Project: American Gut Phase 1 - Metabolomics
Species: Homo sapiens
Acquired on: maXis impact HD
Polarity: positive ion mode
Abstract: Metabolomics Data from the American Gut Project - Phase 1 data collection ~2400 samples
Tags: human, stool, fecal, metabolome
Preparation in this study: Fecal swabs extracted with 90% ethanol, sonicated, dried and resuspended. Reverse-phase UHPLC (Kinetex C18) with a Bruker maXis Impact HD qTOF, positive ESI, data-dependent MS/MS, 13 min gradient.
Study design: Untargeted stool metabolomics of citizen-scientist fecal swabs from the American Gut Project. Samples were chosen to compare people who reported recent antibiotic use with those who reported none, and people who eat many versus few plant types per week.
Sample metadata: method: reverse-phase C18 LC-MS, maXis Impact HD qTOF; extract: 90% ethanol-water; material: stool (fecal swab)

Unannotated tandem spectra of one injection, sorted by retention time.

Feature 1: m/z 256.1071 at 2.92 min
126.0436,6.92; 137.0160,4.28; 146.0420,12.46; 147.0458,5.06; 155.0479,12.37; 160.0678,5.94; 161.0638,17.82; 163.0286,9.35; 168.0544,25.90; 173.0722,7.98; 174.0723,16.06; 183.0752,30.37; 189.0428,7.01; 196.0841,6.82; 203.0778,10.32; 205.0924,18.70; 207.0554,6.52; 217.1026,8.37; 218.0988,5.55; 227.1050,11.98; 233.0683,4.77; 256.1058,100.00

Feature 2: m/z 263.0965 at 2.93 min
103.0401,3.27; 139.0524,7.29; 146.0418,10.84; 148.0567,2.74; 155.0472,6.25; 159.0484,10.72; 161.0657,9.89; 168.0551,19.95; 177.0592,4.42; 181.0624,10.72; 183.0784,10.10; 189.0430,3.06; 190.0683,6.37; 203.0757,12.95; 205.0923,4.14; 212.0815,9.53; 225.0874,13.54; 233.0723,3.42; 234.0935,7.20; 240.0939,6.02; 251.0819,3.15; 263.0972,100.00

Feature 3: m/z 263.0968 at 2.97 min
103.0377,2.19; 133.0339,2.21; 139.0501,5.12; 146.0424,7.78; 148.0565,2.45; 152.0609,2.30; 155.0457,3.61; 159.0493,8.66; 161.0655,9.66; 163.0269,2.23; 168.0541,10.73; 174.0717,5.46; 177.0480,3.02; 181.0618,11.74; 183.0789,8.09; 190.0667,7.08; 203.0744,14.67; 212.0825,14.53; 225.0906,9.74; 234.0953,10.10; 240.0964,4.89; 263.0965,100.00

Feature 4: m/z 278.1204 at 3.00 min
126.0454,2.90; 139.0509,4.54; 146.0414,7.14; 155.0470,2.51; 159.0518,4.60; 161.0651,8.09; 163.0260,4.91; 168.0553,10.01; 174.0690,4.38; 181.0627,5.61; 183.0761,8.56; 189.0411,2.68; 196.0884,3.88; 203.0715,3.63; 205.0915,8.81; 207.0566,6.44; 218.0993,3.77; 227.1036,12.21; 233.0656,3.93; 249.1153,6.67; 251.0764,2.51; 278.1205,100.00

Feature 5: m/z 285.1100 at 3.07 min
103.0377,4.07; 137.0369,3.14; 145.0185,6.65; 146.0412,4.87; 155.0453,4.97; 156.0114,2.72; 159.0488,5.15; 168.0533,11.80; 177.0643,4.59; 181.0581,7.64; 183.0739,2.62; 189.0442,5.43; 190.0680,6.65; 203.0738,11.00; 212.0764,2.67; 225.0896,9.93; 234.0943,7.26; 240.0905,2.67; 247.1023,7.12; 256.1101,5.62; 262.1102,7.45; 285.1085,100.00

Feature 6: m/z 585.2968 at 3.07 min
525.2885,13.98; 526.2928,3.81; 583.2936,100.00; 585.2980,6.34

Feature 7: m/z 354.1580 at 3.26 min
89.0592,1.32; 103.0405,2.95; 104.0456,0.54; 126.0930,0.52; 147.0440,0.91; 151.0687,0.73; 166.0884,0.54; 173.0802,1.06; 181.0624,0.69; 183.0590,0.74; 189.0440,0.69; 195.0971,0.62; 204.0759,0.69; 207.1206,0.60; 248.1029,0.53; 292.1397,0.52; 302.1347,0.53; 351.6541,2.26; 352.0979,0.52; 352.1522,2.96; 352.6551,1.71; 354.1584,100.00

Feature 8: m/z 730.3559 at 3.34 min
103.0402,1.89; 613.3407,13.51; 614.3468,4.59; 627.3195,1.69; 671.3458,53.26; 672.3495,20.34; 673.3538,4.12; 727.4054,2.15; 730.3555,100.00

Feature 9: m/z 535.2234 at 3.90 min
89.0583,5.50; 133.0855,4.67; 156.0803,16.00; 168.1043,4.25; 170.0592,7.00; 177.1172,4.75; 183.0930,26.00; 184.0760,100.00; 185.0822,14.33; 235.0819,6.41; 285.1230,10.42; 301.1515,6.67; 323.0985,6.17; 342.1816,28.66; 349.1219,33.84; 350.1189,4.92; 371.2012,5.00; 406.1582,4.92; 452.2549,5.67; 532.2208,4.67; 533.2903,6.08; 535.2228,85.11

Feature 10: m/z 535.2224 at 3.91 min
89.0614,7.64; 126.0881,8.50; 156.0823,15.12; 170.0605,13.83; 177.1150,10.38; 183.0907,42.80; 184.0760,99.71; 185.0779,18.87; 194.0594,7.92; 213.1245,10.23; 242.0964,6.34; 275.1420,6.34; 285.1193,10.38; 295.1064,6.92; 301.1520,6.20; 342.1805,34.01; 345.1067,7.06; 349.1237,36.60; 511.3020,9.51; 518.9486,11.82; 528.7787,6.92; 535.2219,100.00

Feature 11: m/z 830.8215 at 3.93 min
87.0451,21.02; 89.0598,67.53; 133.0854,100.00; 177.1116,28.98; 239.1472,18.65; 265.1674,15.30; 283.1781,15.67; 305.1559,14.31; 327.2051,12.07; 349.1817,26.37; 371.2180,13.56; 393.2126,22.77; 432.2862,13.31; 437.2356,57.57; 481.2609,35.21; 525.2924,31.47; 526.2929,12.07; 569.3115,28.74; 613.3425,17.79; 823.4630,11.94; 824.1317,15.55; 828.8140,12.68

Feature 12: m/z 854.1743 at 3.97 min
87.0462,25.27; 89.0605,81.30; 133.0868,100.00; 175.0340,14.65; 175.0946,14.86; 177.1111,53.52; 265.1642,13.38; 283.1749,25.68; 309.1979,17.20; 327.2040,29.30; 353.2165,24.63; 371.2358,32.69; 415.2499,32.50; 437.2345,26.12; 481.2522,27.17; 551.3052,16.56; 569.3196,13.59; 850.4652,13.38; 851.1432,14.44; 851.4720,15.08; 851.4933,16.77; 852.4800,17.63

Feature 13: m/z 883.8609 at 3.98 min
87.0437,17.81; 89.0608,59.23; 131.0735,10.53; 133.0873,100.00; 175.0940,17.68; 177.1114,39.67; 221.1447,14.98; 239.1492,19.43; 283.1753,13.50; 303.1702,17.54; 309.1892,15.11; 327.2014,11.47; 371.2290,32.40; 397.2483,22.53; 415.2493,14.71; 437.2337,14.17; 459.2793,27.00; 503.3011,17.27; 547.3300,16.20; 591.3504,9.72; 657.3697,12.41; 881.8380,11.88

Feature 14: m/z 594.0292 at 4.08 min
80.0551,23.32; 87.0427,24.22; 89.0606,88.13; 102.0677,21.30; 103.0388,22.19; 124.0825,24.89; 133.0856,75.34; 144.0791,18.84; 155.0982,23.99; 168.1066,19.29; 177.1147,62.11; 199.1220,36.33; 221.1401,47.97; 285.1610,16.82; 286.1671,19.51; 343.1636,22.19; 344.1721,76.22; 345.1802,98.00; 470.2632,100.00; 471.2647,52.25; 591.3155,31.84; 592.3350,17.26

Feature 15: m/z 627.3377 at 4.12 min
89.0606,53.27; 126.0916,35.06; 133.0845,52.83; 166.0861,70.12; 168.1079,27.42; 177.1102,40.23; 180.1001,22.47; 184.0959,84.72; 194.0821,20.00; 275.1791,27.42; 291.1703,100.00; 303.1722,38.43; 309.1816,86.72; 310.1781,21.35; 319.1476,20.90; 324.1973,24.05; 484.2385,30.10; 609.3290,60.89; 610.3250,40.45; 624.0327,90.77; 625.3411,29.22; 627.3414,48.54

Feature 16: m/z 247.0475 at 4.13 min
115.0561,8.65; 123.1220,8.97; 160.9950,5.77; 162.0979,14.75; 193.9368,10.58; 221.0455,7.37; 243.0569,5.13; 247.0455,100.00

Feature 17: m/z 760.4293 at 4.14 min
89.0571,10.37; 133.0854,9.42; 259.1509,4.15; 303.1720,5.96; 325.1502,6.48; 343.1654,8.21; 344.1757,5.18; 376.2058,3.98; 377.2156,4.58; 508.2704,5.96; 509.2533,19.45; 510.2567,13.92; 511.2742,4.93; 525.2881,4.06; 561.3145,5.44; 562.3080,4.93; 593.3329,4.58; 635.3452,40.80; 636.3440,8.21; 743.4620,7.26; 758.4164,24.98; 760.4307,100.00

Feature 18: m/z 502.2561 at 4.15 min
83.0827,5.13; 87.0439,5.13; 89.0605,28.03; 124.0814,23.74; 126.0939,5.02; 133.0842,27.83; 134.0883,4.92; 155.0992,7.74; 166.0581,6.59; 168.1092,5.23; 177.1097,16.85; 199.1273,5.13; 303.1393,4.92; 329.1590,5.65; 345.1439,100.00; 346.1460,17.99; 363.1656,5.13; 366.1794,4.92; 379.2937,4.81; 423.2998,4.81; 467.2120,4.81; 502.2564,15.80

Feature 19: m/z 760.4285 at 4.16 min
89.0582,3.53; 115.0772,2.55; 133.0878,3.20; 166.0860,2.75; 194.0780,3.53; 215.1269,3.90; 221.1396,3.08; 283.1469,5.09; 306.0775,1.97; 343.1667,7.18; 436.2249,2.79; 450.2459,2.05; 502.2945,2.30; 508.2510,5.13; 509.2516,8.58; 510.2580,14.33; 635.3423,20.86; 636.3458,11.91; 637.3444,3.61; 743.4167,2.01; 758.4125,19.87; 760.4302,100.00

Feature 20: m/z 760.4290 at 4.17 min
89.0587,2.30; 177.1126,2.70; 215.1260,3.25; 283.1519,2.52; 288.1304,1.79; 343.1654,9.94; 376.2045,2.45; 382.2589,1.90; 436.2202,1.94; 441.2050,2.05; 508.2396,2.92; 509.2499,7.38; 510.2599,11.58; 561.3102,3.22; 594.3475,1.72; 602.2692,1.75; 635.3432,17.80; 636.3461,6.43; 756.4268,2.27; 758.2551,1.75; 758.4126,25.95; 760.4301,100.00

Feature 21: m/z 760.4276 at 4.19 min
89.0577,2.47; 126.0918,2.75; 166.0872,2.63; 194.0823,3.98; 343.1650,8.07; 376.2016,2.63; 377.2113,3.98; 435.2097,2.39; 436.2195,4.34; 437.2245,2.75; 508.2456,6.57; 509.2518,5.73; 510.2579,6.88; 511.2588,5.01; 561.2924,2.59; 593.3409,2.35; 634.3457,3.22; 635.3439,18.70; 636.3426,2.71; 757.3828,2.35; 758.4164,20.46; 760.4282,100.00

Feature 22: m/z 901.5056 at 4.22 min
315.9550,4.13; 343.1649,8.59; 359.1639,11.88; 466.2328,8.59; 484.2579,8.76; 508.2429,5.14; 509.2455,4.30; 621.3268,4.38; 630.5619,4.04; 633.3317,6.07; 634.3352,5.39; 651.3453,5.31; 758.4183,14.40; 759.4133,6.99; 800.3662,4.21; 841.3940,4.38; 883.4932,17.02; 884.4941,10.87; 885.5084,4.04; 899.4966,32.35; 899.5684,5.65; 901.5073,100.00

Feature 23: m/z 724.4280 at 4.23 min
87.0479,10.36; 97.0650,12.95; 103.0561,9.07; 150.0949,16.58; 177.1121,17.36; 178.0935,10.88; 180.1045,11.66; 185.1228,9.58; 231.1249,9.84; 286.1708,9.33; 343.1655,9.58; 344.1825,10.36; 378.1702,12.18; 468.2456,11.14; 497.0998,9.84; 524.8174,9.58; 610.7507,10.36; 706.3820,9.33; 721.4103,15.81; 722.3593,10.10; 722.4162,13.99; 724.4274,100.00

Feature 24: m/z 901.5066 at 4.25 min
331.1697,5.38; 354.1022,4.95; 359.1581,5.99; 466.2226,4.60; 476.2089,4.69; 515.3036,5.82; 591.3331,4.51; 621.3438,7.64; 633.3416,7.55; 634.3262,6.42; 649.3284,4.08; 650.3340,5.04; 758.4116,23.96; 759.4202,9.89; 881.4819,4.60; 882.4715,5.82; 883.5028,15.45; 884.5053,13.45; 898.4783,5.21; 899.3956,4.25; 899.4807,16.41; 901.5051,100.00

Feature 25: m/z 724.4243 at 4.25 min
133.0854,30.30; 230.0688,10.00; 259.1434,14.55; 275.1777,20.61; 277.1553,15.15; 305.1143,10.91; 305.1830,10.91; 310.1830,10.91; 319.1596,9.70; 345.1791,16.66; 351.2158,10.91; 357.1378,11.21; 432.6973,9.70; 469.2593,10.91; 510.2224,11.21; 560.8139,13.94; 581.3484,11.82; 595.3460,16.97; 624.0469,11.52; 669.3015,11.82; 722.4018,45.46; 724.4177,100.00

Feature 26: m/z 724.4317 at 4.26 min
150.0963,9.67; 177.1125,17.29; 180.1059,7.06; 214.1485,6.88; 233.1623,7.06; 249.0653,6.69; 273.1652,6.88; 275.1741,22.86; 291.1723,8.00; 300.1728,7.25; 344.1707,14.31; 345.1856,18.21; 371.2678,7.43; 411.2203,7.43; 479.1974,7.25; 480.8178,6.88; 508.3362,7.62; 552.3113,9.85; 578.2296,9.85; 669.1680,6.88; 722.4162,28.08; 724.4290,100.00

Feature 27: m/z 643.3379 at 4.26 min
83.0857,16.72; 162.0916,18.69; 180.1021,100.00; 227.1379,17.70; 250.1042,22.29; 261.1416,17.70; 293.1832,17.70; 303.1630,16.39; 400.2276,22.95; 414.1724,17.05; 429.1715,16.39; 431.1876,18.69; 433.1999,22.62; 498.2210,17.70; 518.2455,55.76; 519.2471,24.91; 583.3053,19.35; 609.3303,22.62; 625.3307,17.05; 627.2232,16.39; 641.2885,28.86; 641.3340,18.69

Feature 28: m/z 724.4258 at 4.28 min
89.0584,13.55; 131.0724,5.95; 150.0880,14.05; 168.1103,6.94; 180.1046,17.36; 233.1665,8.43; 241.1311,7.28; 275.1735,18.18; 343.1704,6.61; 344.1740,10.08; 345.1787,5.95; 359.1660,6.61; 431.2273,7.77; 468.2469,7.28; 470.2727,6.77; 523.0089,7.28; 612.1258,6.28; 617.2675,6.12; 722.3492,10.25; 722.4131,17.36; 722.4418,14.38; 724.4271,100.00

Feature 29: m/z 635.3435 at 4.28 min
89.0582,14.36; 124.0770,10.93; 133.0853,32.47; 139.0531,6.69; 146.0916,23.49; 148.0747,24.48; 159.0984,9.14; 166.0909,8.32; 170.0851,7.83; 177.1136,17.94; 180.0996,8.32; 202.0859,12.24; 203.0834,9.46; 204.0934,8.81; 281.1279,6.85; 328.1653,7.01; 331.1616,100.00; 332.1676,14.03; 547.3199,7.01; 616.2982,7.01; 632.3361,11.09; 635.3506,62.50

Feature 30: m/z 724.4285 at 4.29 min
89.0590,5.20; 150.0897,4.56; 175.0929,3.60; 180.1019,4.98; 236.1669,4.35; 258.1598,4.56; 259.1824,3.50; 265.1569,5.09; 275.1668,7.64; 276.1763,9.55; 277.1574,4.67; 325.9033,3.50; 343.1671,7.74; 470.2611,8.06; 596.3334,4.45; 637.3528,3.71; 662.6027,3.60; 704.3685,5.20; 705.3870,4.24; 707.2529,3.60; 722.4230,11.88; 724.4293,100.00
